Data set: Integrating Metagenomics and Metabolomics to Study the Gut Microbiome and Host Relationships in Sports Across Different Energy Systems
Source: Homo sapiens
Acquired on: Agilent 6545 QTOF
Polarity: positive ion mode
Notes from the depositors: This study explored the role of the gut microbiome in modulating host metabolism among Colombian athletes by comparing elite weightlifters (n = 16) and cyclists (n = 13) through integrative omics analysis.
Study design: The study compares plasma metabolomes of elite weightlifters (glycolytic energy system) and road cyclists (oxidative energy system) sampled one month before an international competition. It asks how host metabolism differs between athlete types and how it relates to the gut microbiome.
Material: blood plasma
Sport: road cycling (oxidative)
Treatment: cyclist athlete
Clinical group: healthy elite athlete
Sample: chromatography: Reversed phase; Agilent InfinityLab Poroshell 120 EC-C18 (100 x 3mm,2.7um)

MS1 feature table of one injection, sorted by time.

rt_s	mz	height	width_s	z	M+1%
676	242.285	4.7e3	4	1	24
676	133.101	3.5e3	5	-	-
676	189.092	2.3e3	5	-	-
677	468.346	4.1e3	5	1	34
677	337.178	2.2e3	5	-	-
677	149.060	1.5e3	27	-	-
677	118.968	1.4e3	10	-	-
678	478.294	4.4e3	4	1	36
678	158.191	1.4e3	4	-	-
679	454.294	8.1e3	5	1	25
679	222.113	1.2e3	22	-	-
680	530.321	1.6e3	8	-	-
680	295.226	1.5e3	14	-	-
680	279.233	1.3e3	20	-	-
681	90.948	3.6e3	25	-	-
681	543.325	2.3e3	6	-	-
682	767.987	2.6e3	4	-	-
682	558.294	2.3e3	5	-	-
682	523.348	1.8e3	6	-	-
682	733.557	1.4e3	21	-	-
682	862.432	1.4e3	5	-	-
683	522.798	6.6e3	5	2	101
683	1074.596	6.4e3	5	1	53
683	166.063	5.3e3	4	-	-
683	459.249	5.2e3	6	-	-
683	1035.641	4.8e3	4	-	-
683	1017.641	4.8e3	4	-	-
683	515.314	4.5e3	4	1	21
683	754.991	4.5e3	4	2	84
683	240.099	4.4e3	5	-	-
683	258.111	4.4e3	5	-	-
683	841.341	4.3e3	6	1	54
683	613.419	3.9e3	3	-	-
683	1037.654	3.1e3	4	-	-
683	580.293	3.0e3	4	-	-
683	507.326	2.7e3	4	2	81
683	399.359	2.7e3	4	-	-
683	185.103	2.1e3	5	-	-
683	552.261	1.8e3	5	-	-
683	591.263	1.8e3	6	-	-
683	1068.587	1.7e3	4	-	-
683	830.499	1.7e3	5	-	-
683	1092.597	1.6e3	4	-	-
683	781.956	1.5e3	4	-	-
683	863.322	1.5e3	5	-	-
683	482.282	1.4e3	6	-	-
683	295.195	1.4e3	6	-	-
683	296.296	1.4e3	6	-	-
683	277.217	1.3e3	16	-	-
684	598.265	5.6e3	5	1	34
684	524.301	5.3e3	5	2	65
684	566.306	3.3e3	9	1	34
684	579.262	3.1e3	6	1	31
684	478.352	2.3e3	7	-	-
684	567.264	1.9e3	5	-	-
684	578.256	1.9e3	6	-	-
684	783.336	1.7e3	6	-	-
684	588.234	1.7e3	6	-	-
684	823.333	1.5e3	8	-	-
685	528.310	6.3e3	5	1	40
685	585.229	4.9e3	8	1	45
685	618.248	4.2e3	6	-	-
685	804.552	3.4e3	21	1	59
685	663.244	3.2e3	6	1	32
685	805.318	2.8e3	6	1	39
685	564.314	2.7e3	8	-	-
685	606.295	2.7e3	6	-	-
685	806.568	2.7e3	21	-	-
685	533.787	2.5e3	5	-	-
685	616.286	1.8e3	7	-	-
685	653.213	1.6e3	7	-	-
685	834.600	1.3e3	20	1	65
686	634.291	2.5e3	7	1	49
686	506.360	2.1e3	4	-	-
686	327.077	1.8e3	5	-	-
686	425.347	1.3e3	3	-	-
687	98.961	6.7e3	28	-	-
687	568.339	3.7e3	4	1	30
687	437.374	2.4e3	4	-	-
687	372.312	1.3e3	7	-	-
688	224.129	4.1e3	32	-	-
688	85.942	1.9e3	7	-	-
688	339.346	1.7e3	21	-	-
688	72.947	1.3e3	12	-	-
689	592.338	5.8e3	3	-	-
690	571.403	2.7e3	5	-	-
690	605.309	1.7e3	5	-	-
690	107.085	1.4e3	6	-	-
690	369.352	1.4e3	69	-	-
691	239.164	3.7e3	4	-	-
691	119.086	3.3e3	9	-	-
691	388.343	3.0e3	5	-	-
691	315.195	1.2e3	10	-	-
692	179.143	3.1e3	6	-	-
692	209.154	2.2e3	5	-	-
692	344.353	1.4e3	4	-	-
692	344.315	1.4e3	6	-	-
692	123.081	1.3e3	12	-	-
693	194.118	4.0e3	28	-	-
693	230.250	1.5e3	5	-	-
693	122.054	1.5e3	23	-	-
693	117.935	1.4e3	6	-	-
694	211.133	5.0e3	4	-	-
694	256.300	1.2e3	8	-	-
695	338.342	4.4e3	15	-	-
695	191.086	3.3e3	4	-	-
695	436.282	3.1e3	4	-	-
696	504.309	8.4e3	4	1	31
696	476.275	4.0e3	5	1	21
696	282.280	2.5e3	4	-	-
696	346.009	1.9e3	20	-	-
697	780.554	3.7e3	20	-	-
697	762.591	2.1e3	31	-	-
697	62.929	1.3e3	28	-	-
698	1080.563	8.4e3	3	1	66
698	249.186	5.8e3	4	-	-
698	193.122	1.6e3	6	-	-
699	754.991	6.7e3	6	2	86
699	267.647	2.2e3	4	-	-
699	756.039	1.7e3	5	-	-
699	1031.125	1.6e3	5	-	-
700	599.441	8.2e3	6	1	36
700	402.357	7.8e3	10	-	-
700	762.980	7.6e3	5	2	86
700	1010.645	6.6e3	5	2	97
700	507.325	5.1e3	6	2	92
700	1091.599	4.5e3	6	1	57
700	166.063	4.3e3	5	-	-
700	508.823	2.9e3	6	-	-
700	312.029	2.8e3	6	-	-
700	897.693	2.3e3	5	-	-
700	1017.131	2.2e3	5	-	-
700	366.662	2.0e3	6	-	-
700	256.003	1.4e3	4	-	-
700	316.027	1.3e3	6	-	-
701	598.266	4.4e3	9	-	-
701	1043.138	3.3e3	4	2	130
701	314.030	3.1e3	6	-	-
701	450.359	2.9e3	4	-	-
701	591.263	2.9e3	9	1	46
701	1065.686	2.6e3	6	-	-
701	567.263	2.5e3	7	1	38
701	240.099	2.4e3	6	-	-
701	772.022	1.8e3	5	2	89
701	497.095	1.6e3	7	-	-
701	1046.143	1.3e3	4	-	-
702	1046.593	5.1e3	7	1	71
702	841.343	4.4e3	9	1	45
702	1063.670	3.9e3	5	-	-
702	613.420	3.8e3	7	-	-
702	552.261	3.6e3	8	1	47
702	580.293	3.4e3	8	1	38
702	1027.663	2.6e3	4	2	113
702	1094.602	2.4e3	7	1	83
702	1030.125	1.8e3	5	-	-
702	497.065	1.8e3	6	-	-
702	1032.634	1.4e3	7	-	-
702	1015.157	1.3e3	4	-	-
702	796.972	1.3e3	4	2	82
702	798.927	1.3e3	5	-	-
703	1080.563	8.3e3	5	1	67
703	459.249	6.3e3	9	1	29
703	104.127	6.0e3	4	-	-
703	339.290	5.6e3	5	-	-
703	1035.639	5.4e3	7	-	-
703	1074.596	5.3e3	5	1	58
703	756.988	4.4e3	8	-	-
703	782.955	2.6e3	3	2	56
703	781.453	2.5e3	6	-	-
703	352.186	2.2e3	6	-	-
703	975.642	2.2e3	5	-	-
703	1042.591	2.1e3	6	1	56
703	403.362	2.0e3	11	-	-
703	1065.647	2.0e3	6	-	-
703	600.263	1.9e3	8	-	-
703	569.341	1.8e3	9	-	-
703	1081.634	1.7e3	6	-	-
703	1037.646	1.5e3	6	-	-
703	551.262	1.4e3	6	-	-
704	480.310	7.7e3	4	-	-
704	1017.687	6.1e3	9	-	-
704	341.269	3.1e3	3	-	-
704	579.262	2.8e3	5	-	-
704	566.306	1.8e3	9	1	39
704	578.257	1.6e3	10	-	-
704	805.320	1.5e3	5	-	-
704	863.326	1.5e3	5	-	-
704	830.496	1.4e3	5	-	-
705	585.230	4.8e3	6	-	-
705	634.293	4.2e3	5	1	48
705	618.247	3.4e3	6	1	54
705	606.297	3.4e3	9	-	-
705	653.216	2.8e3	5	-	-
705	643.188	2.7e3	4	-	-
705	663.244	2.6e3	9	1	55
705	616.286	1.9e3	4	-	-
705	587.228	1.5e3	5	-	-
705	645.184	1.3e3	4	-	-
706	748.542	1.4e3	11	-	-
706	655.214	1.3e3	7	-	-
